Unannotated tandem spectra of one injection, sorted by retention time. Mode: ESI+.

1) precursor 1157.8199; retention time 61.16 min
310.299 : 24.7
653.760 : 22.8
672.050 : 82.0
789.002 : 100.0
831.022 : 22.6
896.272 : 29.8
994.295 : 31.4
996.067 : 49.4
997.129 : 61.8
1077.447 : 40.9
1098.362 : 50.7
1124.460 : 22.7
1140.306 : 24.7
1141.426 : 21.7

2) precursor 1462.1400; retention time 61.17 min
392.408 : 37.5
393.432 : 18.8
394.394 : 5.8
589.735 : 13.0
590.734 : 14.7
591.779 : 10.8
730.852 : 51.0
731.839 : 100.0
732.837 : 65.7
954.083 : 7.3
955.078 : 9.4
981.209 : 7.8
982.140 : 18.0
983.131 : 20.9

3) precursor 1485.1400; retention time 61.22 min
339.371 : 4.5
392.374 : 27.9
393.412 : 6.4
589.772 : 14.4
590.688 : 3.0
615.753 : 16.9
730.764 : 73.1
731.840 : 11.1
732.855 : 5.3
754.859 : 14.5
755.852 : 19.4
756.829 : 100.0
979.207 : 18.4
1007.112 : 26.3

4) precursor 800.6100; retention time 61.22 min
184.149 : 18.6
185.140 : 2.9
657.832 : 7.1
658.855 : 12.4
659.795 : 100.0
660.702 : 2.8
782.966 : 3.6

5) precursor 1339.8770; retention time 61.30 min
566.943 : 24.5
587.869 : 14.0
638.860 : 21.8
740.603 : 20.4
745.954 : 16.3
752.520 : 14.3
772.956 : 100.0
773.867 : 78.2
775.099 : 58.3
799.959 : 17.6
885.957 : 22.6
921.159 : 23.5
1322.217 : 38.5
1323.314 : 15.6

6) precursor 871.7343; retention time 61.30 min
685.567 : 6.5
686.804 : 100.0
687.736 : 2.5
759.004 : 2.5
811.949 : 2.6
812.924 : 2.6
813.933 : 5.1
854.230 : 10.2

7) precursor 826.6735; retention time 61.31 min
184.135 : 41.3
184.999 : 10.9
185.932 : 3.2
657.900 : 2.7
683.927 : 5.6
684.934 : 13.6
685.835 : 100.0
750.877 : 4.2
766.852 : 2.7
767.878 : 21.4
768.914 : 3.3
808.328 : 3.9
808.991 : 16.1
809.909 : 2.4

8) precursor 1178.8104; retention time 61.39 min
567.850 : 14.8
656.704 : 14.4
674.971 : 16.7
693.020 : 19.2
949.161 : 14.7
1016.233 : 72.5
1017.156 : 100.0
1017.952 : 13.6
1066.142 : 15.5
1067.331 : 13.4
1106.184 : 16.4
1147.227 : 25.7
1160.578 : 13.4
1161.409 : 15.9

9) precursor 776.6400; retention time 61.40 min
125.000 : 2.9
146.982 : 3.5
184.074 : 100.0
185.077 : 20.5
186.078 : 7.4
652.601 : 15.3

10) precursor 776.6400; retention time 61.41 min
184.206 : 72.7
185.176 : 13.4
186.219 : 2.1
652.875 : 100.0
733.788 : 6.0

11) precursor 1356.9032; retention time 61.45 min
630.514 : 8.6
720.941 : 16.8
744.902 : 10.4
746.934 : 8.5
749.032 : 11.9
760.869 : 10.7
761.957 : 18.3
766.035 : 8.4
787.882 : 21.7
788.855 : 100.0
790.003 : 84.1
796.902 : 19.5
1206.547 : 10.7
1329.968 : 8.2

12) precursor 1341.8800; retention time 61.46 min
568.794 : 6.6
601.618 : 6.4
748.876 : 9.1
758.915 : 5.7
773.987 : 14.1
774.994 : 100.0
775.994 : 17.0
776.727 : 8.8
934.322 : 5.3
1267.085 : 8.0
1283.171 : 7.2
1298.256 : 7.0
1306.255 : 6.5
1324.186 : 9.0

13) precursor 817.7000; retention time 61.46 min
125.000 : 3.2
184.073 : 100.0
185.077 : 18.5
186.078 : 15.1
187.081 : 3.5

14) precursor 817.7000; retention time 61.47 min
184.185 : 100.0
185.148 : 26.2
186.131 : 24.9
187.072 : 5.9
632.795 : 28.6
633.549 : 3.3
799.914 : 34.7

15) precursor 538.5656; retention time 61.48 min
95.086 : 4.5
149.045 : 6.0
183.174 : 8.3
239.237 : 100.0
267.268 : 92.5
281.051 : 3.9
299.062 : 5.6
301.059 : 6.8
323.331 : 5.3
417.037 : 4.7
419.854 : 4.8
478.866 : 5.1
508.545 : 12.9
520.545 : 30.9

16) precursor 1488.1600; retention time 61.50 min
590.864 : 16.4
591.892 : 16.3
615.849 : 11.1
616.805 : 10.6
617.860 : 16.8
730.915 : 46.0
731.871 : 37.5
732.871 : 27.6
756.889 : 81.1
757.830 : 100.0
758.822 : 59.7
981.083 : 11.2
1008.335 : 20.7
1009.261 : 24.1

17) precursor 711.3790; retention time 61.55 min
340.174 : 25.3
577.738 : 5.4
580.878 : 3.9
586.923 : 7.7
587.843 : 4.7
590.870 : 6.4
612.910 : 7.0
653.062 : 4.7
654.849 : 4.5
655.834 : 10.8
665.726 : 6.5
674.963 : 4.2
692.920 : 35.8
694.295 : 100.0

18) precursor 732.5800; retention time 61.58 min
95.086 : 2.5
184.073 : 100.0
294.314 : 2.8
295.318 : 2.2
339.289 : 24.3
340.293 : 38.2
341.295 : 23.0
367.321 : 2.8
368.324 : 4.3
369.328 : 3.7
392.294 : 3.6
393.296 : 4.5
394.298 : 3.0
591.572 : 3.8

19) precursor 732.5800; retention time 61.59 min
184.183 : 10.6
364.451 : 17.7
394.461 : 36.0
395.093 : 3.6
591.798 : 100.0
592.724 : 2.0
713.825 : 35.3
714.823 : 27.2

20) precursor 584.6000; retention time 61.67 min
548.767 : 2.8
550.856 : 2.9
565.795 : 2.4
566.786 : 100.0
567.700 : 5.2

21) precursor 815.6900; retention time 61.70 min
184.173 : 100.0
185.193 : 31.7
186.146 : 9.9
630.785 : 3.4
797.895 : 32.2

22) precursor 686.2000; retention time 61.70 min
149.045 : 54.4
221.084 : 46.1
225.043 : 47.6
239.095 : 31.5
285.010 : 25.2
341.017 : 38.5
343.016 : 36.7
355.070 : 50.1
356.071 : 28.2
357.068 : 51.9
359.029 : 86.1
360.029 : 60.7
361.026 : 100.0
431.087 : 29.4

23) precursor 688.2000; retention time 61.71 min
149.045 : 35.9
221.084 : 24.2
225.043 : 24.4
227.040 : 23.2
343.016 : 42.9
357.068 : 56.3
358.068 : 25.0
359.032 : 32.9
360.029 : 35.7
361.026 : 100.0
362.027 : 46.1
363.024 : 39.9
431.087 : 32.0
433.085 : 24.5

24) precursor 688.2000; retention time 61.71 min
342.100 : 6.9
343.115 : 13.2
344.093 : 8.1
355.178 : 7.9
356.160 : 8.6
357.169 : 20.7
358.174 : 10.6
359.188 : 7.0
429.219 : 18.7
430.242 : 37.2
431.210 : 100.0
432.213 : 70.6
433.196 : 65.6
669.905 : 6.5

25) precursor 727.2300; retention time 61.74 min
364.444 : 100.0
388.463 : 10.5
390.415 : 52.4
391.440 : 10.0
586.876 : 17.4
595.949 : 9.8
596.998 : 53.4
627.781 : 67.1
628.803 : 27.8
669.979 : 12.1
670.756 : 25.8
683.863 : 15.9
708.928 : 42.2
709.918 : 77.5

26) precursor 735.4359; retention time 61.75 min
184.123 : 100.0
322.117 : 34.0
361.437 : 44.9
394.391 : 8.6
592.763 : 15.6
593.742 : 94.3
594.773 : 20.8
615.731 : 9.1
637.779 : 19.8
689.720 : 28.4
690.673 : 28.5
716.797 : 19.4
718.001 : 37.4
718.652 : 41.6

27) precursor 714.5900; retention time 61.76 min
283.318 : 42.2
309.385 : 27.8
551.713 : 10.5
596.830 : 64.3
597.919 : 42.7
627.677 : 21.2
654.795 : 10.0
657.733 : 16.1
658.814 : 12.7
677.932 : 50.9
678.938 : 14.6
695.871 : 69.8
696.888 : 100.0
697.800 : 21.7

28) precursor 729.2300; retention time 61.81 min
339.380 : 20.3
364.371 : 15.8
365.399 : 8.1
390.404 : 100.0
391.379 : 20.2
392.403 : 9.7
597.945 : 5.3
612.820 : 5.1
710.780 : 18.2
711.810 : 13.9

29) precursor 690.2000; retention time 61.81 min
223.081 : 41.4
343.015 : 37.8
345.014 : 42.2
357.067 : 55.8
358.068 : 51.8
359.066 : 65.7
361.027 : 81.8
362.026 : 63.9
363.024 : 100.0
432.087 : 38.0
433.086 : 81.9
434.084 : 43.1
577.382 : 37.6
633.445 : 34.6

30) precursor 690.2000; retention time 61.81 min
343.166 : 6.3
344.135 : 5.5
345.124 : 6.8
357.198 : 6.8
358.204 : 7.0
359.164 : 8.9
431.240 : 29.8
432.239 : 34.0
433.221 : 54.8
434.209 : 34.6
435.235 : 18.0
633.615 : 100.0
634.670 : 66.3
672.836 : 5.4

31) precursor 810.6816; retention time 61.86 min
125.000 : 3.1
146.982 : 36.7
184.073 : 95.8
207.998 : 9.4
252.270 : 2.7
264.269 : 13.9
587.596 : 2.6
605.550 : 10.8
626.584 : 13.2
627.590 : 100.0
750.573 : 2.6
751.583 : 41.5

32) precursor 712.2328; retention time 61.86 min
266.285 : 15.4
267.288 : 2.8
294.316 : 100.0
295.319 : 18.2
352.392 : 4.9
610.552 : 6.3
628.567 : 2.1

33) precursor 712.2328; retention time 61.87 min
537.731 : 12.9
581.885 : 14.9
596.753 : 13.0
610.797 : 32.7
638.937 : 17.6
652.889 : 18.8
656.787 : 42.5
657.710 : 27.1
667.225 : 13.9
667.901 : 24.3
676.957 : 80.3
677.986 : 32.6
694.844 : 100.0
695.935 : 86.1

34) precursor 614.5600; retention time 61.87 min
264.269 : 31.5
325.366 : 35.9
352.393 : 25.9
353.397 : 50.1
371.372 : 41.5
381.429 : 50.9
398.399 : 38.8
399.403 : 83.3
400.406 : 26.8
426.431 : 32.6
427.434 : 100.0
428.437 : 41.0
469.482 : 31.2
595.623 : 41.5

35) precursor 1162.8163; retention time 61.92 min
540.667 : 9.2
576.417 : 15.1
646.857 : 15.4
657.018 : 19.8
657.867 : 49.1
658.986 : 58.1
674.934 : 23.4
675.955 : 90.2
676.907 : 100.0
1000.206 : 13.9
1001.155 : 38.3
1033.415 : 9.0
1050.384 : 16.0
1145.380 : 31.1

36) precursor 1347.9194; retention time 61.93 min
640.925 : 21.4
658.937 : 61.7
821.052 : 8.5
879.061 : 11.5
983.038 : 65.2
998.330 : 7.9
1057.185 : 20.4
1145.106 : 100.0
1146.217 : 8.0
1186.406 : 9.0
1218.648 : 9.7
1288.670 : 8.9
1329.895 : 18.5
1330.745 : 31.8

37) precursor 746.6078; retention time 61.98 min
184.180 : 61.2
407.458 : 3.3
408.494 : 2.1
605.107 : 4.1
605.780 : 100.0
606.496 : 4.3
727.955 : 4.0
728.945 : 10.3

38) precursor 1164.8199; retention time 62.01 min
495.696 : 64.6
561.745 : 53.7
602.025 : 45.5
604.426 : 64.9
714.962 : 60.2
816.930 : 45.4
1053.284 : 80.2
1069.271 : 43.9
1078.369 : 80.7
1105.389 : 100.0
1132.197 : 53.5
1133.228 : 60.6
1136.056 : 52.8
1147.302 : 82.3

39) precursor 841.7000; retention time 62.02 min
184.188 : 100.0
185.155 : 18.0
186.122 : 5.5
656.795 : 15.3
730.018 : 3.3
782.883 : 5.7
783.995 : 6.8
823.208 : 3.1
823.976 : 37.8
825.028 : 2.0

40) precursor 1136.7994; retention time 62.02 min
619.619 : 10.1
620.859 : 18.4
630.881 : 36.0
631.863 : 60.2
632.915 : 93.3
633.988 : 10.5
648.824 : 53.7
649.855 : 86.4
650.909 : 100.0
811.976 : 13.5
812.867 : 14.4
974.069 : 12.4
975.084 : 72.7
1119.157 : 16.7

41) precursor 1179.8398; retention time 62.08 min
569.701 : 23.5
606.352 : 32.5
693.695 : 50.6
733.087 : 17.6
755.020 : 27.3
767.190 : 15.0
806.798 : 38.3
808.217 : 22.9
829.791 : 28.7
917.228 : 19.4
1018.952 : 16.4
1117.143 : 42.5
1148.957 : 19.2
1163.076 : 100.0

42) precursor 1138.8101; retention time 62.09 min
336.342 : 17.6
467.517 : 18.4
534.596 : 22.9
632.833 : 18.4
649.902 : 37.7
650.865 : 29.9
694.789 : 20.9
947.120 : 19.5
963.313 : 21.6
998.559 : 17.5
1016.905 : 25.7
1027.130 : 24.8
1078.123 : 21.0
1121.078 : 100.0

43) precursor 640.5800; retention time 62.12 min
242.248 : 6.5
264.269 : 100.0
266.285 : 8.1
284.295 : 12.6
292.300 : 48.1
296.331 : 30.3
450.502 : 5.3
464.519 : 9.6
468.477 : 5.1
482.493 : 5.4
496.509 : 26.5
510.525 : 43.4
524.540 : 21.1
622.604 : 22.8

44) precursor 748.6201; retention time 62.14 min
184.162 : 100.0
185.165 : 4.4
563.846 : 2.2
606.879 : 2.5
607.770 : 42.4
729.917 : 3.3
730.949 : 8.0
731.908 : 3.2

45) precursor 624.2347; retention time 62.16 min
149.045 : 50.3
167.056 : 17.9
221.085 : 100.0
225.043 : 85.8
239.095 : 62.6
281.051 : 21.7
295.103 : 46.8
299.062 : 39.8
313.114 : 8.5
355.070 : 9.4
359.029 : 4.7
369.122 : 14.0
605.643 : 9.3
606.653 : 4.6

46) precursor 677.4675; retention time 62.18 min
565.573 : 10.9
621.634 : 100.0
622.534 : 2.2
658.881 : 2.7
659.859 : 2.1

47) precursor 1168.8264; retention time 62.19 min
582.683 : 59.5
584.585 : 24.0
610.624 : 31.3
659.023 : 50.3
682.975 : 33.5
809.055 : 22.8
845.081 : 79.8
1007.071 : 100.0
1038.936 : 23.9
1065.004 : 25.7
1088.163 : 87.9
1124.935 : 43.2
1151.346 : 28.2
1152.114 : 26.2

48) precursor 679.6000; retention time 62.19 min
184.073 : 6.0
296.331 : 2.7
384.141 : 2.8
439.208 : 2.9
440.207 : 10.5
441.207 : 7.4
510.284 : 15.2
511.289 : 19.0
565.343 : 4.0
566.348 : 42.8
567.350 : 100.0
619.652 : 6.0
622.404 : 3.3
623.413 : 15.9

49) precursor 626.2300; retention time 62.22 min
149.045 : 62.1
167.056 : 27.2
221.084 : 100.0
222.085 : 27.4
223.081 : 45.2
225.043 : 91.5
226.043 : 25.1
227.039 : 33.4
239.095 : 62.2
241.092 : 21.7
295.103 : 24.5
297.101 : 20.7
299.062 : 29.9
301.059 : 22.9

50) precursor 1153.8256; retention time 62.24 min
503.688 : 16.1
541.728 : 17.2
552.415 : 100.0
572.469 : 14.5
668.993 : 29.5
776.967 : 20.8
993.180 : 40.3
1025.305 : 20.3
1043.355 : 36.0
1097.189 : 21.7
1111.032 : 15.0
1119.090 : 15.8
1121.202 : 55.7
1137.270 : 69.3

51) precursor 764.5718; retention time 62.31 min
95.086 : 2.9
102.128 : 5.0
106.923 : 2.4
109.101 : 3.7
184.073 : 100.0
185.077 : 23.7
185.856 : 2.3
186.078 : 10.5
266.284 : 78.1
292.300 : 24.1
294.316 : 52.2
467.377 : 2.3
491.371 : 5.1
697.030 : 2.4

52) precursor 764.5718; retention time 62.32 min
184.131 : 100.0
185.208 : 33.9
467.679 : 28.8
491.595 : 72.4
575.764 : 27.3
577.919 : 21.0
579.835 : 61.5
640.913 : 20.6
706.938 : 28.7
708.882 : 30.1
721.838 : 20.9
745.934 : 66.4
746.953 : 97.9
747.934 : 25.8

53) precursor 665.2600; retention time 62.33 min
265.323 : 5.5
552.580 : 13.6
553.539 : 6.1
607.347 : 14.5
608.581 : 100.0
609.596 : 57.3
616.877 : 4.2
617.832 : 46.6
618.828 : 10.0
628.817 : 16.3
629.805 : 12.3
646.838 : 97.6
647.831 : 56.5
648.879 : 5.9

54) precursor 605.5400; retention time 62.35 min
149.172 : 4.7
512.701 : 4.9
530.730 : 23.7
531.788 : 7.0
548.796 : 6.8
549.734 : 6.5
569.870 : 3.2
574.832 : 11.6
575.840 : 5.5
586.786 : 100.0
587.833 : 54.5
588.829 : 3.1

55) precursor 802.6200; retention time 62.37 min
184.158 : 16.3
185.199 : 4.0
659.847 : 6.6
660.919 : 13.4
661.878 : 100.0
662.754 : 2.9
678.847 : 2.9
785.009 : 4.8

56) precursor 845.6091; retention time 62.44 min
125.000 : 3.9
146.982 : 4.0
184.073 : 100.0
185.077 : 19.5
186.078 : 14.2
187.081 : 3.1
264.270 : 2.6
705.574 : 2.2
787.569 : 3.2

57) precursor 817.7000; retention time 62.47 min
184.087 : 100.0
185.148 : 25.2
186.122 : 7.0
632.819 : 5.0
799.899 : 12.4

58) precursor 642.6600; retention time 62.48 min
296.332 : 70.4
297.335 : 93.6
298.338 : 44.9
469.482 : 58.0
470.485 : 67.4
483.497 : 57.0
484.500 : 72.6
497.513 : 48.4
498.515 : 58.1
512.531 : 60.8
526.547 : 58.0
540.562 : 62.2
554.578 : 43.5
624.657 : 100.0

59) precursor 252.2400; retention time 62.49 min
140.145 : 100.0
195.898 : 3.1

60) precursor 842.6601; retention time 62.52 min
184.176 : 100.0
185.139 : 15.4
657.892 : 4.3
658.796 : 36.4
659.500 : 2.2
660.830 : 2.1
826.093 : 2.4

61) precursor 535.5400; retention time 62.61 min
149.111 : 2.7
151.186 : 2.6
423.672 : 2.4
451.664 : 3.4
459.663 : 3.3
475.722 : 4.3
477.723 : 5.3
478.702 : 2.6
493.694 : 6.8
499.728 : 21.6
503.767 : 3.1
516.742 : 19.0
517.733 : 100.0
518.612 : 4.6

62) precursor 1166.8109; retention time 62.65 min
456.654 : 35.0
564.404 : 36.2
569.895 : 33.0
579.791 : 43.8
580.472 : 36.6
582.620 : 95.5
606.809 : 34.9
802.896 : 44.6
823.251 : 34.8
840.365 : 34.9
1049.291 : 50.8
1055.304 : 43.4
1107.066 : 54.2
1149.470 : 100.0

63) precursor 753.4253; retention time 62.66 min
390.477 : 45.9
628.862 : 100.0
629.878 : 57.3
693.012 : 9.5
693.948 : 9.9
694.840 : 9.7
695.820 : 12.7
696.845 : 48.0
697.826 : 61.7
709.771 : 78.5
710.839 : 51.5
734.964 : 43.9
735.871 : 74.4
736.879 : 9.4

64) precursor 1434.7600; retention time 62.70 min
585.927 : 49.8
604.836 : 60.0
606.834 : 30.0
650.032 : 36.3
792.855 : 37.4
800.190 : 59.7
843.885 : 47.5
875.592 : 36.7
908.366 : 51.5
1249.359 : 94.3
1274.497 : 36.5
1398.157 : 34.1
1416.898 : 31.7
1417.663 : 100.0

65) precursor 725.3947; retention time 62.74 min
340.239 : 34.5
352.411 : 4.2
669.641 : 2.2
706.930 : 9.2
708.450 : 100.0

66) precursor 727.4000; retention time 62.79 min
179.888 : 3.3
340.188 : 40.8
341.228 : 22.2
342.205 : 25.3
552.861 : 3.2
583.980 : 2.9
596.876 : 5.3
609.964 : 5.0
637.420 : 4.8
667.173 : 2.5
670.848 : 3.1
708.818 : 15.4
709.846 : 91.4
710.608 : 100.0

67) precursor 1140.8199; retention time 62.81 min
526.634 : 35.5
538.338 : 42.6
554.560 : 30.4
556.652 : 85.8
564.550 : 68.1
580.638 : 32.7
581.430 : 45.3
582.625 : 33.8
734.306 : 34.5
943.045 : 30.8
1081.220 : 44.2
1122.381 : 44.9
1123.279 : 100.0
1124.178 : 62.7

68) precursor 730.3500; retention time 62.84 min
95.086 : 4.6
109.101 : 2.9
121.101 : 3.1
123.116 : 2.5
135.117 : 3.0
184.073 : 30.0
265.253 : 3.4
294.315 : 4.8
339.290 : 100.0
340.293 : 9.0
364.262 : 2.8
367.321 : 20.1
392.293 : 13.0
730.353 : 6.9

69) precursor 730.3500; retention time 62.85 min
184.110 : 2.4
339.374 : 27.7
340.357 : 3.4
364.380 : 21.9
365.439 : 2.2
367.437 : 5.8
390.457 : 13.6
391.426 : 13.8
392.419 : 100.0
393.318 : 4.5
589.818 : 3.7
612.847 : 3.0
711.880 : 13.7
712.776 : 22.1

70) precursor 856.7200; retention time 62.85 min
131.846 : 3.9
146.982 : 12.8
159.141 : 4.3
184.073 : 27.3
192.080 : 4.9
214.150 : 3.8
228.996 : 3.6
328.317 : 4.5
436.673 : 3.8
486.763 : 3.6
672.624 : 14.7
673.628 : 100.0
676.664 : 17.7
797.624 : 30.6

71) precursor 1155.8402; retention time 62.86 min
483.439 : 24.9
498.575 : 39.4
518.493 : 39.7
526.635 : 24.4
548.643 : 100.0
549.275 : 20.9
554.594 : 82.2
565.858 : 32.1
614.628 : 20.5
890.973 : 33.7
1038.668 : 24.5
1083.341 : 29.6
1101.061 : 24.6
1139.164 : 91.1

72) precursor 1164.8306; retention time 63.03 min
463.655 : 9.7
546.680 : 8.0
586.762 : 7.8
660.907 : 25.8
678.971 : 100.0
841.113 : 7.3
978.038 : 15.4
1002.127 : 7.2
1003.240 : 26.2
1067.304 : 8.0
1121.373 : 20.3
1122.217 : 7.9
1137.708 : 7.0
1147.428 : 47.5

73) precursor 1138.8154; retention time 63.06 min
481.674 : 24.4
488.071 : 11.5
528.596 : 13.9
552.437 : 18.6
652.979 : 100.0
653.646 : 13.2
721.025 : 29.1
770.955 : 19.0
843.631 : 15.2
926.030 : 22.6
977.344 : 36.9
1031.900 : 12.0
1055.042 : 14.2
1121.171 : 93.4

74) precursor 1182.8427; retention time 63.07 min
552.448 : 24.4
596.693 : 27.2
606.654 : 29.6
624.795 : 22.6
696.856 : 100.0
712.539 : 29.1
811.148 : 40.7
840.783 : 33.2
859.095 : 68.9
1081.313 : 26.9
1102.183 : 38.1
1104.384 : 24.9
1147.202 : 28.9
1165.311 : 36.0

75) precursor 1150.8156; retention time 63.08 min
548.708 : 100.0
564.396 : 50.7
641.023 : 26.5
646.835 : 33.8
662.868 : 57.8
664.261 : 30.6
665.010 : 48.4
733.906 : 21.0
895.331 : 23.0
988.972 : 28.7
1088.787 : 26.5
1091.225 : 27.2
1119.134 : 22.8
1133.448 : 51.9

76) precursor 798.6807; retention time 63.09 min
184.080 : 36.9
309.383 : 8.2
340.186 : 2.2
358.210 : 2.5
459.444 : 9.0
618.867 : 5.9
657.787 : 100.0
738.936 : 2.6
739.789 : 14.4
740.842 : 3.6
763.145 : 2.4
765.936 : 3.8
780.858 : 43.4
781.872 : 3.8

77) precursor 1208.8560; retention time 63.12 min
511.474 : 50.0
568.726 : 65.7
605.651 : 37.2
646.870 : 40.4
647.620 : 44.6
722.960 : 100.0
884.929 : 29.5
970.918 : 44.8
1047.046 : 44.9
1107.223 : 45.8
1133.160 : 61.1
1151.042 : 52.6
1165.282 : 37.9
1191.537 : 41.8

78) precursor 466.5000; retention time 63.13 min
113.104 : 38.6
127.158 : 47.3
267.337 : 46.3
422.750 : 19.5
447.658 : 100.0

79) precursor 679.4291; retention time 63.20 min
511.405 : 2.7
567.496 : 27.9
622.008 : 2.0
623.512 : 100.0
624.237 : 5.1
660.866 : 14.5
661.868 : 11.9

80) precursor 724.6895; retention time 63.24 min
364.292 : 12.0
390.431 : 10.3
538.735 : 12.6
623.467 : 12.3
666.919 : 33.4
667.792 : 6.9
668.709 : 13.4
678.996 : 17.9
679.664 : 100.0
681.720 : 19.5
689.867 : 10.6
705.990 : 34.1
706.881 : 91.5
707.778 : 23.8

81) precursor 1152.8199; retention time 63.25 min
501.562 : 9.1
502.711 : 6.9
522.573 : 20.0
526.584 : 8.0
540.593 : 12.2
548.578 : 53.8
549.578 : 100.0
550.561 : 52.8
647.883 : 7.6
1041.165 : 19.0
1093.322 : 7.4
1121.303 : 12.4
1134.530 : 11.3
1135.404 : 30.0

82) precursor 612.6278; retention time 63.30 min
327.402 : 2.4
355.126 : 7.2
356.396 : 6.8
357.176 : 7.7
371.114 : 4.8
399.256 : 2.6
555.641 : 5.2
556.573 : 13.9
576.857 : 5.8
577.784 : 3.0
578.806 : 20.4
593.776 : 5.3
594.816 : 100.0
595.770 : 6.2

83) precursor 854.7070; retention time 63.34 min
124.999 : 2.6
184.073 : 100.0
185.077 : 9.9
670.603 : 2.0
671.615 : 23.0
795.609 : 12.5

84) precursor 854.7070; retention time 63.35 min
184.202 : 13.1
613.811 : 2.9
669.783 : 5.9
671.874 : 3.8
712.905 : 3.0
713.865 : 26.8
742.931 : 3.4
767.839 : 3.3
794.235 : 3.4
795.047 : 13.2
795.864 : 100.0
796.950 : 6.9
836.930 : 34.4
837.875 : 5.1

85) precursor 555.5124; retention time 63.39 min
145.185 : 4.7
173.192 : 34.2
201.253 : 100.0
255.300 : 4.4
443.463 : 3.5
471.524 : 3.4
480.729 : 2.9
499.473 : 17.6
500.547 : 4.6
502.791 : 3.1
520.735 : 8.1
536.797 : 7.3
537.748 : 22.5
538.732 : 15.5

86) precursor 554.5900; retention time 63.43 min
95.086 : 3.3
126.070 : 1.7
201.128 : 24.3
219.137 : 2.7
255.231 : 13.0
296.335 : 2.7
297.335 : 1.7
309.278 : 6.9
329.739 : 1.8
396.345 : 1.7
499.334 : 5.1
506.558 : 2.5
536.572 : 2.6
554.584 : 100.0

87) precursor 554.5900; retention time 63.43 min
145.109 : 6.5
173.197 : 30.2
201.164 : 100.0
201.811 : 10.6
255.314 : 15.2
309.364 : 7.3
479.752 : 8.8
499.581 : 17.9
501.765 : 7.9
506.763 : 5.3
519.723 : 30.7
535.737 : 8.1
536.738 : 27.0
537.785 : 97.4

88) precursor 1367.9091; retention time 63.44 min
746.914 : 22.8
821.340 : 29.4
822.581 : 61.7
823.804 : 25.4
895.650 : 28.5
899.926 : 22.6
936.098 : 24.0
976.190 : 35.5
1103.195 : 45.4
1216.935 : 37.4
1229.540 : 24.4
1331.343 : 28.8
1344.928 : 22.6
1350.194 : 100.0

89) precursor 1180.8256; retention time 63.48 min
310.344 : 32.8
460.347 : 36.9
526.571 : 36.7
539.920 : 33.2
620.552 : 93.8
629.536 : 40.5
694.889 : 54.9
854.841 : 33.2
921.309 : 63.3
979.371 : 38.8
1069.289 : 100.0
1117.303 : 50.0
1162.291 : 47.4
1163.205 : 95.5

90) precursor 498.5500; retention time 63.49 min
479.865 : 100.0
480.862 : 8.8

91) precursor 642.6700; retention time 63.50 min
297.335 : 27.5
353.397 : 42.1
412.415 : 35.6
413.419 : 93.0
414.422 : 66.7
427.434 : 30.6
428.437 : 26.3
437.491 : 29.3
483.497 : 81.6
484.500 : 100.0
498.514 : 26.9
596.626 : 37.3
624.657 : 36.4
642.676 : 34.8

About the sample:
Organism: Homo sapiens
Mass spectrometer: LTQ Orbitrap Velos
Run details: material: primary human airway epithelial cells; method: lipidomics LC-MS/MS positive mode, HSS T3 column, LTQ Orbitrap Velos; time: 12 h; treatment: icMERS-CoV infection
Study: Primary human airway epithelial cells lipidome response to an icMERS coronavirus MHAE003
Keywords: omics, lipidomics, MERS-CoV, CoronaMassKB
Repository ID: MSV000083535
